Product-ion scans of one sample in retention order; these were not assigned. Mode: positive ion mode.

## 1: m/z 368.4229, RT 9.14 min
113.032 2
139.108 20
177.160 18
184.888 21
206.114 12
248.087 17
297.137 14
310.117 11
310.304 15
324.328 24
344.730 17
354.154 20
366.386 16
368.426 100

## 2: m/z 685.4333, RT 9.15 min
158.960 97
160.931 51
177.113 53
226.953 57
256.965 52
297.274 52
343.877 52
383.181 56
421.700 63
525.242 53
648.353 67
654.403 68
683.431 100
685.425 99

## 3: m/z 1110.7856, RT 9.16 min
226.953 100
227.963 33
265.949 47
276.058 32
313.111 32
362.926 93
391.131 32
429.085 32
430.913 68
431.893 33
498.904 70
566.900 49
760.825 32
1067.803 34

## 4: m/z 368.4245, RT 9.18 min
204.847 75
219.214 84
225.129 100
249.248 100
282.280 100
310.307 69
322.117 39
324.319 67
326.306 63
353.218 49

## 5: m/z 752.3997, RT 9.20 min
226.951 63
236.979 39
255.102 46
388.207 36
442.865 42
480.805 36
638.292 36
680.528 53
709.388 65
710.388 100
711.382 81
712.394 56
714.951 44
715.403 44

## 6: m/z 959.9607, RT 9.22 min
158.965 44
226.946 100
238.129 38
238.925 35
242.920 33
291.843 45
306.905 50
385.182 36
447.059 40
452.792 41
582.211 34
590.801 37
593.072 33
896.765 35

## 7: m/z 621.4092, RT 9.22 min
129.980 50
142.055 39
162.947 40
186.945 48
221.092 37
232.851 56
240.960 39
259.136 42
329.980 49
589.394 37
598.683 38
601.316 51
619.430 39
621.407 100

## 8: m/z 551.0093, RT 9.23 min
115.962 78
117.956 72
152.100 94
159.068 94
168.942 98
224.073 74
234.918 70
256.850 70
351.175 76
523.200 81
528.627 100
539.708 69
545.982 89
549.350 87

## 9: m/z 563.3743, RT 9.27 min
158.958 47
215.102 37
226.951 43
231.953 54
235.000 42
263.932 36
267.139 42
281.287 44
331.207 47
450.191 39
488.336 53
527.319 50
542.630 40
563.372 100

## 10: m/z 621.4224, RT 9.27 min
142.894 20
187.825 34
252.885 14
389.251 15
444.760 27
456.846 20
457.152 22
499.167 13
545.355 15
561.343 17
615.657 20
618.519 21
619.381 22
621.414 100

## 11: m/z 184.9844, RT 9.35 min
99.964 37
100.930 36
100.956 78
101.946 29
116.954 38
116.973 100
118.963 72
124.985 32
125.968 47
126.967 62
128.964 65
130.949 36
154.062 39
155.064 44

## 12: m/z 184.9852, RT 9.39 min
98.961 95
101.950 36
114.963 35
115.960 32
116.973 35
117.964 33
126.967 100
128.970 38
129.953 39
130.951 33
133.945 31
138.967 45
143.958 35
148.964 32

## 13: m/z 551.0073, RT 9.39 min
95.011 77
115.957 66
117.960 100
119.957 71
143.990 69
166.945 79
185.950 70
231.899 71
258.953 95
317.043 73
397.474 70
494.257 74
522.899 62
545.962 70

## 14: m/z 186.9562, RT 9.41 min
97.970 26
98.963 38
103.957 28
116.974 100
117.939 32
117.960 29
118.965 47
126.969 37
128.939 25
128.962 39
134.954 46
140.947 37
145.091 28
156.887 30

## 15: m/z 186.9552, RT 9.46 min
97.964 30
98.962 24
99.966 33
100.930 100
104.934 35
104.952 37
112.955 34
114.927 32
115.936 29
116.968 23
119.957 28
129.047 22
130.071 31
130.956 22

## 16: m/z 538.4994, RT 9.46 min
101.948 53
209.093 49
267.995 50
393.334 55
395.482 100
395.971 52
405.001 52
406.885 47
408.268 47
411.822 49
417.814 54
426.878 49
453.284 47
507.499 53

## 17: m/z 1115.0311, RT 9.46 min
131.001 11
165.009 11
176.020 9
178.027 8
193.159 8
194.034 100
196.035 41
197.043 8
216.924 8
226.945 7
230.899 8
533.833 7
922.029 19
996.428 10

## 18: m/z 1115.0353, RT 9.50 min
149.013 7
176.022 7
178.016 9
179.848 6
193.838 6
194.035 100
194.104 6
195.039 18
196.033 45
196.092 6
197.034 9
198.031 6
263.137 7
899.623 5

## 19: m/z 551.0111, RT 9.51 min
115.959 100
116.967 30
117.959 36
164.943 37
258.998 31
268.935 30
317.930 32
339.934 36
362.924 31
404.965 38
422.792 44
440.744 29
446.453 35
523.637 30

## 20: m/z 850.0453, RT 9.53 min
177.109 32
234.074 34
299.371 35
481.835 32
543.957 45
585.684 38
626.823 32
664.091 45
669.612 32
676.023 37
684.678 32
750.855 34
807.997 100
846.976 34

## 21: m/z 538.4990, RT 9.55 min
170.976 86
205.871 66
205.913 71
321.834 75
339.975 81
388.195 76
395.488 66
404.496 71
417.777 66
424.472 68
428.784 78
435.237 75
455.749 100
488.490 86

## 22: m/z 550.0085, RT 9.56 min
115.960 100
133.968 64
166.946 34
202.961 26
229.925 22
247.933 40
372.238 19
384.354 20
391.932 20
398.951 19
451.358 19
487.663 21
501.990 20
546.973 19

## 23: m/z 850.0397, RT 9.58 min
99.055 25
193.943 31
288.916 26
451.958 26
540.837 28
560.763 26
563.965 26
665.841 32
676.101 47
683.652 27
708.859 25
790.093 26
808.008 100
809.025 30

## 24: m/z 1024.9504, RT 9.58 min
356.378 27
426.734 26
507.392 27
554.559 30
704.267 32
845.407 33
887.966 25
983.904 100
984.925 37
1001.927 92
1001.948 70
1002.963 32
1003.938 99
1022.964 30

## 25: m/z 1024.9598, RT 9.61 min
248.897 22
345.869 26
473.263 19
677.986 19
735.899 15
809.965 16
835.580 29
881.903 23
891.909 15
907.058 21
985.935 15
1001.946 100
1002.944 17
1013.955 19

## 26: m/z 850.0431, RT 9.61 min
158.965 15
246.922 17
319.931 20
525.168 19
580.057 14
590.733 20
629.247 15
632.937 17
660.306 20
671.947 19
717.571 15
725.864 18
790.977 16
807.991 100

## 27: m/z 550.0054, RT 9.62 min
102.973 20
113.974 26
115.959 100
117.956 24
133.969 22
166.947 25
221.978 24
258.969 20
300.305 20
339.943 31
386.789 21
411.952 22
412.796 31
419.035 24

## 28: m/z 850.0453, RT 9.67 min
165.943 26
469.883 26
543.956 28
563.967 34
588.225 27
592.020 29
603.665 22
614.733 26
641.690 24
695.993 28
714.875 30
765.288 22
794.114 26
807.991 100

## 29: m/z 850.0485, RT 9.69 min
233.909 33
320.917 41
375.732 41
401.838 44
414.792 32
430.925 48
535.057 37
583.965 31
664.917 30
696.030 38
737.611 37
807.986 100
808.073 34
809.006 37

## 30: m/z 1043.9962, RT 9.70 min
122.998 100
124.998 88
129.054 50
141.008 39
148.993 31
205.756 38
373.267 34
483.934 27
502.226 30
537.297 47
825.810 43
914.560 39
941.614 29
1011.981 33

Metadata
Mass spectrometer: maXis
Material: natural product library compound MLS001075531
Method: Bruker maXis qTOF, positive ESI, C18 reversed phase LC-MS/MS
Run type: standard
Study: NIH Natural Products Library
